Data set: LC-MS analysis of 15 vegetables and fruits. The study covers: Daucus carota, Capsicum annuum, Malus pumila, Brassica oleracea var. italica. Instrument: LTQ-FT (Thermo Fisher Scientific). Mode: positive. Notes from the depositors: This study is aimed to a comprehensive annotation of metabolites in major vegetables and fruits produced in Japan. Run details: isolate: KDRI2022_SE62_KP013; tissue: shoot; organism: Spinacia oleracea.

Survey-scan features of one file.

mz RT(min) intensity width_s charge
736.394 61.70 1.6e4 60 -
993.410 61.77 1.5e5 15 1
855.345 61.77 6.8e4 15 -
523.106 61.77 1.5e4 68 -
877.354 61.83 1.2e5 32 -
610.565 61.83 1.9e4 55 -
877.349 61.90 9.6e4 23 -
676.333 61.90 8.8e4 40 -
673.220 61.90 7.5e4 39 -
667.275 61.90 6.3e4 24 1
675.748 61.90 6.0e4 59 -
614.738 61.90 5.7e4 50 -
750.201 61.90 4.7e4 59 -
843.093 61.90 4.4e4 55 -
747.087 61.90 4.2e4 61 -
612.645 61.90 4.0e4 46 -
645.065 61.90 2.8e4 20 2
762.369 61.90 2.6e4 32 -
615.790 61.90 2.4e4 55 -
803.313 61.90 2.3e4 16 -
645.024 61.90 2.0e4 37 -
645.605 61.90 2.0e4 20 -
1127.609 61.90 1.8e4 50 -
646.451 61.90 1.7e4 20 -
561.196 61.90 1.6e4 30 -
699.212 61.97 1.2e5 20 1
661.287 61.97 1.2e5 29 1
522.224 61.97 7.5e4 24 1
690.345 61.97 5.9e4 27 -
667.272 61.97 5.7e4 37 1
689.255 61.97 3.2e4 32 -
967.416 61.97 3.0e4 59 -
645.524 61.97 2.8e4 20 -
641.112 62.03 1.5e4 18 -
660.276 62.10 4.8e4 18 -
295.227 62.18 8.3e4 25 1
675.257 62.18 1.8e4 30 -
426.195 62.18 1.8e4 20 -
348.274 62.27 7.8e4 25 -
313.237 62.27 4.3e4 20 -
213.148 62.27 3.9e4 20 -
503.336 62.27 2.0e4 36 -
907.227 62.27 2.0e4 31 -
1027.441 62.27 1.8e4 44 -
759.287 62.36 5.2e4 20 -
762.334 62.44 7.1e4 32 1
850.411 62.44 5.8e4 20 1
862.392 62.44 2.4e4 26 -
820.339 62.44 1.4e4 42 -
753.275 62.52 9.0e4 32 1
522.223 62.52 3.9e4 26 1
699.267 62.61 1.5e5 25 1
627.281 62.61 1.0e5 22 1
785.212 62.61 9.4e4 25 -
608.224 62.61 7.6e4 30 1
729.279 62.61 7.6e4 45 1
747.290 62.61 4.4e4 30 -
777.361 62.61 3.2e4 30 -
784.205 62.61 2.8e4 21 -
826.239 62.61 2.0e4 22 -
731.690 62.61 1.6e4 17 -
731.895 62.61 1.6e4 22 -
595.253 62.61 1.6e4 22 -
690.376 62.61 1.5e4 37 -
670.706 62.61 1.5e4 54 -
226.180 62.70 3.2e4 19 -
244.191 62.70 3.2e4 25 -
848.372 62.70 2.9e4 34 -
731.044 62.70 2.8e4 22 -
959.684 62.70 1.8e4 50 -
677.281 62.80 1.6e5 23 1
891.328 62.80 8.2e4 19 1
1040.453 62.80 4.8e4 34 1
810.391 62.80 2.1e4 41 -
649.344 62.86 1.4e5 18 -
325.237 62.86 9.6e4 18 -
849.351 62.86 7.6e4 23 -
487.290 62.86 4.9e4 12 -
536.239 62.86 4.9e4 18 -
834.380 62.86 2.1e4 23 -
653.151 63.00 8.6e4 25 1
777.297 63.00 2.6e4 21 1
803.311 63.00 1.9e4 25 -
659.271 63.08 1.3e5 31 1
1028.488 63.18 3.9e4 18 -
629.298 63.18 1.8e4 18 -
713.171 63.28 1.7e5 27 1
810.395 63.28 1.7e4 102 -
841.423 63.38 1.4e5 19 1
627.281 63.38 6.8e4 25 1
471.089 63.38 5.6e4 29 1
324.207 63.38 3.1e4 650 -
391.132 63.38 2.0e4 29 -
761.303 63.45 6.0e4 26 1
685.275 63.53 1.4e4 20 -
675.263 63.59 3.7e4 15 1
745.269 63.59 3.6e4 36 1
983.410 63.65 1.9e4 110 1
765.406 63.65 1.9e4 26 -
944.484 63.71 4.8e4 38 1
